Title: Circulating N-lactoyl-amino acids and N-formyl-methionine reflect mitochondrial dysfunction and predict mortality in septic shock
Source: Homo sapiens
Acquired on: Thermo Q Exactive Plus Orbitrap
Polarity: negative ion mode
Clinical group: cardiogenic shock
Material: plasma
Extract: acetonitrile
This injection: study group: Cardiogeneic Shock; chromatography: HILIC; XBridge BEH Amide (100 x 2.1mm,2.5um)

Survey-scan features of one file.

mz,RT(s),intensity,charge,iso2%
218.989,165,6.4e4,-,-
215.990,165,5.7e4,-,-
345.094,165,4.4e4,-,-
151.997,165,3.5e4,-,-
161.046,167,8.1e5,1,-
143.108,167,5.8e5,-,-
200.017,167,4.8e5,-,-
197.007,167,3.5e5,-,-
128.035,167,2.4e5,-,-
127.001,167,1.9e5,-,-
227.087,167,1.7e5,-,-
203.027,167,1.5e5,-,-
205.035,167,1.2e5,-,-
155.071,167,9.3e4,-,-
221.999,167,8.8e4,-,-
117.059,167,7.5e4,-,-
204.051,167,6.4e4,-,-
144.967,167,5.4e4,-,-
317.099,167,5.1e4,-,-
117.061,167,3.9e4,-,-
147.978,167,3.8e4,-,-
258.992,167,3.7e4,-,-
320.074,168,1.9e5,-,-
87.013,168,1.3e5,-,-
224.041,168,6.4e4,-,-
212.981,168,4.3e4,-,-
210.089,168,4.0e4,-,-
199.038,168,3.7e4,-,-
497.178,168,3.6e4,-,-
261.075,169,8.7e4,-,-
249.062,169,8.3e4,-,-
191.108,169,5.0e4,-,-
252.072,169,4.4e4,-,-
239.103,169,3.5e4,-,-
436.136,170,7.6e5,1,-
340.104,170,3.2e5,-,-
177.970,170,1.6e5,-,-
117.098,170,7.5e4,-,-
346.124,170,5.4e4,-,-
145.025,170,5.2e4,-,-
349.091,170,5.1e4,-,-
163.062,170,4.8e4,-,-
239.105,170,4.8e4,-,-
229.002,170,4.3e4,-,-
129.019,172,6.6e5,-,-
144.111,172,6.3e4,-,-
220.094,172,6.2e4,-,-
304.023,172,5.3e4,-,-
281.124,172,5.3e4,-,-
267.091,172,4.4e4,-,-
313.041,172,4.2e4,-,-
118.059,173,7.1e5,1,5
144.045,173,1.6e5,-,-
196.048,173,1.3e5,-,-
375.106,173,1.1e5,-,-
74.025,173,9.2e4,-,-
239.080,173,4.8e4,-,-
239.083,173,3.4e4,-,-
288.049,174,4.1e5,1,-
178.040,174,2.9e5,-,-
291.059,174,2.8e5,1,-
300.040,174,1.8e5,-,-
440.133,174,1.3e5,1,-
310.031,174,7.0e4,-,-
178.085,174,5.6e4,-,-
462.115,174,4.9e4,-,-
217.089,174,4.3e4,-,-
290.078,174,4.1e4,-,-
307.033,174,3.7e4,-,-
241.218,174,3.6e4,-,-
135.056,174,3.3e4,-,-
177.973,175,3.9e5,-,-
277.976,175,3.2e5,1,-
84.009,175,1.7e5,-,-
580.132,175,1.1e5,-,-
178.024,175,9.6e4,-,-
264.032,175,7.1e4,-,-
117.014,175,6.9e4,-,-
263.068,175,5.0e4,-,-
309.101,175,4.6e4,-,-
87.013,175,4.2e4,-,-
318.096,175,3.6e4,-,-
118.059,177,6.8e5,1,-
178.043,177,6.3e5,-,-
186.041,177,2.9e5,-,-
133.051,178,2.7e5,-,-
243.039,178,4.3e4,-,-
125.061,178,4.3e4,-,-
199.059,178,4.1e4,-,-
84.029,178,4.0e4,-,-
364.053,178,3.8e4,-,-
151.061,179,3.9e5,-,-
116.929,179,3.3e5,-,-
97.041,179,3.0e5,-,-
178.128,179,2.2e5,-,-
463.147,179,1.5e5,1,-
152.047,179,4.6e4,-,-
362.119,179,4.6e4,-,-
261.057,179,4.2e4,-,-
91.040,179,4.0e4,-,-
649.347,179,3.6e4,-,-
132.020,179,3.6e4,-,-
131.071,180,4.0e5,1,-
284.089,180,3.8e5,1,-
156.991,180,2.9e5,-,-
460.148,180,1.7e5,1,-
395.065,180,1.2e5,-,-
341.111,180,1.0e5,-,-
581.135,180,3.8e4,-,-
389.076,180,3.5e4,-,-
352.016,180,3.4e4,-,-
147.066,182,2.5e5,-,-
401.073,182,1.0e5,-,-
216.007,182,6.5e4,-,-
216.033,182,4.7e4,-,-
477.215,182,4.5e4,-,-
281.089,182,3.8e4,-,-
141.092,183,3.1e5,-,-
356.099,183,1.1e5,-,-
276.028,183,5.2e4,-,-
461.094,183,4.4e4,-,-
263.029,184,6.1e5,-,-
407.280,184,1.4e5,1,-
282.036,184,1.3e5,-,-
262.034,184,1.1e5,-,-
240.026,184,9.5e4,-,-
382.091,184,6.9e4,-,-
218.044,184,4.2e4,-,-
278.007,184,3.5e4,-,-
260.054,185,3.6e5,-,-
159.103,185,1.0e5,-,-
245.130,185,9.5e4,-,-
74.025,185,7.7e4,-,-
146.966,185,7.2e4,-,-
392.060,185,7.1e4,-,-
360.109,185,6.7e4,-,-
138.028,185,4.8e4,-,-
153.067,185,4.2e4,-,-
424.188,185,4.1e4,-,-
406.145,185,3.6e4,-,-
141.092,186,5.2e5,1,-
124.002,186,1.9e5,-,-
437.050,186,9.4e4,-,-
257.992,186,6.1e4,-,-
344.208,186,3.7e4,-,-
306.058,188,1.9e5,-,-
251.984,188,8.6e4,-,-
297.051,188,5.2e4,-,-
86.008,188,3.6e4,-,-
119.947,189,1.1e5,-,-
195.088,189,8.2e4,-,-
264.130,189,3.3e4,-,-
142.066,190,5.0e5,-,-
213.017,190,2.5e5,-,-
443.075,190,9.4e4,-,-
215.015,190,8.7e4,-,-
303.083,190,6.2e4,-,-
339.050,190,5.4e4,-,-
171.008,191,6.4e5,-,-
294.994,191,5.9e5,-,-
288.922,191,5.4e5,-,-
286.925,191,5.3e5,-,-
581.241,191,3.3e5,1,-
250.949,191,2.6e5,-,-
269.151,191,2.2e5,-,-
281.106,191,2.0e5,-,-
290.919,191,1.9e5,-,-
110.025,191,1.7e5,-,-
252.946,191,1.3e5,-,-
293.997,191,1.2e5,-,-
317.066,191,1.1e5,-,-
202.072,191,1.0e5,-,-
160.041,191,1.0e5,-,-
173.057,191,9.6e4,-,-
136.028,191,7.9e4,-,-
320.066,191,7.6e4,-,-
283.103,191,7.4e4,-,-
192.990,191,6.8e4,-,-
425.121,191,5.9e4,-,-
469.208,191,5.5e4,-,-
123.902,191,5.1e4,-,-
320.163,191,4.6e4,-,-
134.074,191,4.6e4,-,-
152.884,192,7.3e5,-,-
173.005,192,2.6e5,-,-
154.881,192,2.6e5,-,-
92.026,192,1.3e5,-,-
112.039,192,9.3e4,-,-
239.040,192,9.3e4,-,-
200.057,192,8.2e4,-,-
166.861,192,7.6e4,-,-
226.816,192,7.5e4,-,-
281.115,192,7.5e4,-,-
617.218,192,7.4e4,-,-
412.056,192,6.8e4,-,-
149.987,192,6.8e4,-,-
373.102,192,6.1e4,-,-
378.122,192,5.2e4,-,-
150.887,194,7.4e5,-,-
85.030,194,4.9e5,-,-
197.068,194,4.8e5,-,-
221.030,194,4.3e5,1,-
476.182,194,2.5e5,1,-
170.997,194,2.2e5,-,-
149.046,194,1.9e5,-,-
257.078,194,1.7e5,-,-
112.012,194,1.6e5,-,-
255.088,194,1.5e5,-,-
371.105,194,1.3e5,-,-
219.037,194,1.3e5,-,-
245.026,194,1.1e5,-,-
122.976,194,9.1e4,-,-
482.268,194,6.5e4,-,-
565.302,194,6.1e4,-,-
340.737,194,5.4e4,-,-
257.176,194,5.3e4,-,-
397.024,194,4.5e4,-,-
277.096,194,4.5e4,-,-
96.970,195,8.0e5,-,-
136.892,195,7.7e5,-,-
179.048,195,7.7e5,1,-
113.049,195,5.0e5,-,-
204.030,195,3.5e5,-,-
208.845,195,3.4e5,-,-
98.967,195,3.2e5,-,-
197.808,195,2.7e5,-,-
280.037,195,2.2e5,-,-
132.045,195,2.2e5,-,-
222.077,195,2.1e5,-,-
484.284,195,2.0e5,1,26
286.772,195,1.9e5,-,-
410.058,195,1.6e5,-,-
374.082,195,1.3e5,-,-
147.030,195,1.2e5,-,-
224.819,195,1.1e5,-,-
344.731,195,1.1e5,-,-
210.041,195,9.7e4,-,-
167.837,195,9.6e4,-,-
398.105,195,9.0e4,-,-
450.215,195,8.7e4,-,-
236.057,195,7.9e4,-,-
215.092,195,7.8e4,-,-
140.047,195,7.7e4,-,-
135.971,195,7.7e4,-,-
488.193,195,7.5e4,-,-
142.015,195,6.5e4,-,-
293.055,195,5.1e4,-,-
140.035,195,4.8e4,-,-
268.801,196,7.5e5,-,-
448.307,196,6.5e5,1,-
210.842,196,4.7e5,-,-
270.798,196,4.6e5,-,-
175.025,196,4.4e5,-,-
207.088,196,3.8e5,-,-
266.804,196,3.6e5,-,-
148.040,196,3.1e5,-,-
77.040,196,2.9e5,-,-
443.257,196,2.8e5,1,45
326.760,196,2.4e5,-,-
279.099,196,1.9e5,-,-
212.839,196,1.8e5,-,-
293.176,196,1.7e5,-,-
349.034,196,1.6e5,-,-
132.900,196,1.4e5,-,-
526.248,196,1.4e5,-,-
495.297,196,1.3e5,-,-
245.140,196,1.2e5,-,-
137.892,196,1.2e5,-,-
324.763,196,1.1e5,-,-
315.136,196,1.0e5,-,-
342.734,196,1.0e5,-,-
361.151,196,9.8e4,-,-
257.044,196,9.4e4,-,-
110.036,196,8.2e4,-,-
182.032,196,7.6e4,-,-
261.008,196,6.9e4,-,-
457.209,196,6.8e4,-,-
149.072,196,5.9e4,-,-
402.689,196,5.9e4,-,-
314.151,196,5.3e4,-,-
172.040,196,5.1e4,-,-
229.039,196,4.8e4,-,-
181.132,196,4.4e4,-,-
263.064,197,8.1e5,-,-
161.009,197,5.8e5,-,-
110.899,197,3.6e5,-,-
71.014,197,3.5e5,-,-
135.895,197,2.7e5,-,-
284.775,197,2.7e5,-,-
313.057,197,2.6e5,-,-
208.062,197,2.4e5,-,-
309.102,197,2.4e5,-,-
311.071,197,2.2e5,-,-
328.757,197,1.9e5,-,-
272.796,197,1.7e5,-,-
178.066,197,1.6e5,-,-
282.778,197,1.5e5,3,-
250.093,197,1.4e5,-,-
182.028,197,1.1e5,-,-
159.030,197,1.0e5,-,-
186.077,197,1.0e5,-,-
330.754,197,1.0e5,-,-
301.052,197,9.8e4,-,-
167.108,197,9.4e4,-,-
300.068,197,8.8e4,-,-
122.033,197,7.4e4,-,-
122.036,197,7.3e4,-,-
327.067,197,7.2e4,-,-
283.192,197,7.0e4,-,-
169.834,197,6.6e4,-,-
329.161,197,6.5e4,-,-
444.674,197,5.5e4,-,-
214.837,197,5.0e4,-,-
238.109,197,4.9e4,-,-
413.219,197,4.7e4,-,-
221.053,197,4.6e4,-,-
253.135,197,4.4e4,-,-
117.019,198,7.8e5,-,-
195.103,198,6.1e5,1,-
477.104,198,5.1e5,1,-
108.902,198,4.0e5,-,-
211.061,198,4.0e5,-,-
188.093,198,3.0e5,-,-
230.013,198,2.9e5,-,-
112.048,198,2.8e5,-,-
265.061,198,2.6e5,-,-
149.025,198,2.1e5,-,-
158.939,198,1.7e5,-,-
261.087,198,1.6e5,-,-
198.060,198,1.5e5,-,-
275.036,198,1.4e5,-,-
199.805,198,1.3e5,-,-
313.120,198,1.2e5,-,-
439.161,198,1.1e5,-,-
291.084,198,1.1e5,-,-
329.153,198,1.0e5,-,-
257.151,198,9.2e4,-,-
211.098,198,9.2e4,-,-
219.025,198,9.1e4,-,-
304.003,198,8.8e4,-,-
291.076,198,8.6e4,-,-
297.062,198,8.4e4,-,-
168.858,198,8.1e4,-,-
302.066,198,7.8e4,-,-
386.716,198,7.6e4,-,-
384.718,198,7.5e4,-,-
151.022,198,6.7e4,-,-
200.987,198,6.7e4,-,-
400.693,198,6.6e4,-,-
248.096,198,6.3e4,-,-
167.021,198,6.0e4,-,-
262.060,198,5.6e4,-,-
330.092,198,5.0e4,-,-
151.113,198,4.8e4,-,-
198.077,198,3.8e4,-,-
197.046,199,5.7e5,1,-
190.054,199,4.3e5,1,-
249.088,199,3.6e5,-,-
447.094,199,3.2e5,1,-
347.038,199,2.6e5,-,-
258.992,199,2.5e5,-,-
200.034,199,2.2e5,-,-
343.995,199,2.2e5,-,-
135.045,199,2.0e5,-,-
465.250,199,2.0e5,1,-
195.811,199,1.9e5,-,-
224.002,199,1.5e5,-,-
256.139,199,1.5e5,-,-
115.004,199,1.4e5,-,-
162.843,199,1.4e5,-,-
145.014,199,1.3e5,-,-
267.992,199,1.2e5,-,-
277.090,199,1.2e5,-,-
164.840,199,1.0e5,-,-
386.065,199,1.0e5,-,-
555.129,199,7.9e4,-,-
90.010,199,7.8e4,-,-
271.041,199,7.5e4,-,-
441.195,199,7.1e4,-,-
162.023,199,6.9e4,-,-
231.028,199,6.8e4,-,-
175.001,199,6.7e4,-,-
342.078,199,6.7e4,-,-
214.997,199,6.2e4,-,-
225.065,199,5.9e4,-,-
173.039,199,5.8e4,-,-
445.208,199,5.0e4,-,-
199.007,199,5.0e4,-,-
346.041,199,4.8e4,-,-
194.016,199,4.8e4,-,-
460.648,199,4.1e4,-,-
208.935,201,5.3e5,-,-
528.264,201,3.4e5,1,-
220.971,201,3.1e5,-,-
210.932,201,2.0e5,-,-
163.040,201,2.0e5,-,-
93.010,201,1.8e5,-,-
254.939,201,1.5e5,-,-
151.040,201,1.4e5,-,-
172.098,201,1.4e5,-,-
